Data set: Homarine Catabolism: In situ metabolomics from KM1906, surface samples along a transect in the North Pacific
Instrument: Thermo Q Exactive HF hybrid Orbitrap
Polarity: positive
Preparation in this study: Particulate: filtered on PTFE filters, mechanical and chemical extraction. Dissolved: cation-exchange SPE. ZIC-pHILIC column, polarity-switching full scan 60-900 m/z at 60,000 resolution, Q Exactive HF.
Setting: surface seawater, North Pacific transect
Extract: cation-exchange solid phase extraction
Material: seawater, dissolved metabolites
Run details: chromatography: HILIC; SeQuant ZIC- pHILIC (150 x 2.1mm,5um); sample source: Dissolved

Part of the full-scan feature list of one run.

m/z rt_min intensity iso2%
314.147 13.77 1.5e4 -
440.907 13.78 1.5e4 -
96.053 13.78 1.5e4 -
124.041 13.80 2.3e4 -
404.859 13.83 1.6e4 -
112.095 13.84 1.5e4 -
195.122 13.88 1.8e4 -
227.257 13.88 1.6e4 -
88.088 13.89 1.5e4 -
262.939 13.91 4.0e4 -
442.913 13.91 1.7e4 -
321.967 13.92 4.8e4 -
318.939 13.92 4.8e4 -
244.933 13.92 1.8e4 -
330.947 13.92 1.7e4 -
525.905 13.92 1.6e4 -
364.027 13.94 7.6e4 -
387.939 13.94 3.6e4 -
364.935 13.94 3.4e4 -
348.050 13.94 2.7e4 -
461.030 13.94 2.5e4 -
166.050 13.94 1.7e4 -
331.942 13.94 1.6e4 -
194.988 13.94 1.6e4 -
393.958 13.94 1.5e4 -
288.290 13.94 1.5e4 -
229.199 13.94 1.5e4 -
542.915 13.95 4.2e4 -
602.881 13.95 3.8e4 -
124.041 13.95 2.7e4 -
456.883 13.95 2.6e4 -
323.001 13.95 2.1e4 -
414.930 13.95 2.1e4 -
241.004 13.95 1.9e4 -
130.061 13.95 1.4e4 -
270.041 13.97 5.9e4 -
465.985 13.97 5.7e4 -
444.003 13.97 3.0e4 -
494.017 13.97 2.9e4 -
448.959 13.99 4.0e4 -
362.994 13.99 3.0e4 -
305.989 13.99 2.1e4 -
284.921 13.99 1.9e4 -
135.067 13.99 1.6e4 -
409.921 13.99 1.5e4 -
111.039 13.99 1.5e4 -
286.957 14.00 6.0e4 -
308.939 14.00 5.0e4 -
309.973 14.00 4.5e4 -
524.904 14.00 4.3e4 -
471.944 14.00 3.0e4 -
420.930 14.00 2.7e4 -
313.984 14.00 2.6e4 -
329.018 14.00 2.1e4 -
169.122 14.00 1.6e4 -
202.180 14.02 1.5e4 -
642.874 14.03 2.8e4 -
94.046 14.05 1.4e4 -
97.085 14.06 1.6e4 -
230.248 14.06 1.4e4 -
390.964 14.08 1.9e4 -
164.930 14.10 2.4e4 -
440.906 14.10 1.5e4 -
129.957 14.11 1.7e4 -
279.903 14.13 1.6e4 -
479.863 14.14 1.7e4 -
504.862 14.14 1.6e4 -
391.961 14.16 7.8e4 -
230.916 14.16 2.0e4 -
105.034 14.16 1.7e4 -
482.837 14.16 1.7e4 -
358.942 14.16 1.6e4 -
196.941 14.17 4.4e4 -
124.041 14.17 1.8e4 -
398.913 14.17 1.6e4 -
232.985 14.21 4.0e4 -
231.951 14.21 2.8e4 -
244.933 14.21 1.6e4 -
208.935 14.21 1.6e4 -
190.924 14.21 1.5e4 -
217.007 14.22 2.5e4 -
262.913 14.22 1.9e4 -
172.922 14.22 1.8e4 -
268.926 14.22 1.6e4 -
354.994 14.22 1.5e4 -
60.058 14.24 3.0e4 -
392.960 14.24 2.2e4 -
175.993 14.24 1.8e4 -
267.986 14.24 1.6e4 -
276.898 14.25 3.7e4 -
211.003 14.25 1.9e4 -
204.913 14.27 4.7e4 -
420.878 14.27 3.9e4 -
300.928 14.27 3.0e4 -
254.916 14.27 2.2e4 -
354.051 14.27 1.8e4 -
311.908 14.27 1.8e4 -
420.332 14.27 1.5e4 -
222.912 14.27 1.5e4 -
498.855 14.28 4.1e4 -
289.925 14.28 2.3e4 -
166.916 14.28 1.8e4 -
184.949 14.30 6.9e4 -
240.956 14.30 4.8e4 -
378.906 14.30 3.7e4 -
239.923 14.30 3.5e4 -
342.900 14.30 3.0e4 -
180.894 14.30 2.8e4 -
576.833 14.30 1.8e4 -
284.870 14.31 6.8e4 -
404.819 14.31 2.5e4 -
306.852 14.31 2.5e4 -
330.954 14.31 1.9e4 -
340.865 14.33 5.1e4 -
144.934 14.33 3.3e4 -
520.356 14.33 2.6e4 -
236.985 14.33 1.8e4 -
384.833 14.33 1.7e4 -
205.947 14.33 1.6e4 -
264.884 14.35 4.1e4 -
158.913 14.35 3.4e4 -
224.979 14.35 2.7e4 -
460.815 14.35 2.6e4 -
319.880 14.35 2.1e4 -
455.860 14.35 1.9e4 -
402.867 14.35 1.6e4 -
398.812 14.35 1.5e4 -
329.280 14.35 1.5e4 -
240.906 14.36 6.0e4 -
251.991 14.36 5.9e4 -
297.898 14.36 3.5e4 -
113.046 14.36 2.7e4 -
412.892 14.36 2.5e4 -
86.097 14.36 2.4e4 -
261.943 14.36 1.9e4 -
243.992 14.36 1.6e4 -
261.144 14.36 1.6e4 -
96.056 14.38 5.6e4 -
120.056 14.38 5.0e4 -
85.051 14.38 4.3e4 -
77.039 14.38 3.4e4 -
107.061 14.38 3.2e4 -
69.045 14.38 2.9e4 -
202.997 14.38 2.3e4 -
606.809 14.38 2.2e4 -
97.051 14.38 2.1e4 -
144.081 14.38 2.0e4 -
128.144 14.38 1.5e4 -
105.070 14.38 1.5e4 -
140.126 14.38 1.5e4 -
607.870 14.39 3.4e4 -
727.820 14.39 2.1e4 -
176.962 14.39 2.1e4 -
99.067 14.39 1.9e4 -
97.017 14.39 1.5e4 -
73.040 14.41 2.2e4 -
325.999 14.41 1.8e4 -
60.058 14.42 3.1e4 -
84.081 14.42 1.7e4 -
139.979 14.42 1.6e4 -
486.859 14.44 3.3e4 -
832.903 14.44 2.0e4 -
211.005 14.44 1.7e4 -
470.881 14.44 1.6e4 -
707.998 14.45 5.7e4 -
717.909 14.45 5.4e4 -
722.864 14.45 3.2e4 -
202.144 14.45 2.0e4 -
711.892 14.45 2.0e4 -
709.994 14.45 1.9e4 -
259.929 14.45 1.9e4 -
489.917 14.45 1.8e4 -
210.197 14.45 1.7e4 -
281.008 14.45 1.6e4 -
675.937 14.45 1.6e4 -
575.977 14.45 1.6e4 -
209.154 14.45 1.5e4 -
101.060 14.45 1.5e4 -
593.004 14.47 8.3e4 -
478.010 14.47 7.9e4 -
712.953 14.47 7.7e4 -
235.951 14.47 5.7e4 -
366.910 14.47 3.8e4 -
827.947 14.47 2.8e4 -
445.949 14.47 2.4e4 -
604.911 14.47 1.8e4 -
440.993 14.47 1.7e4 -
88.087 14.47 1.6e4 -
560.942 14.47 1.5e4 -
97.085 14.47 1.5e4 -
369.135 14.47 1.5e4 -
139.050 14.47 1.5e4 -
716.848 14.49 2.5e4 -
230.175 14.49 1.8e4 -
595.001 14.49 1.8e4 -
447.347 14.49 1.7e4 -
407.936 14.49 1.7e4 -
358.201 14.49 1.5e4 -
188.128 14.49 1.5e4 -
216.160 14.49 1.5e4 -
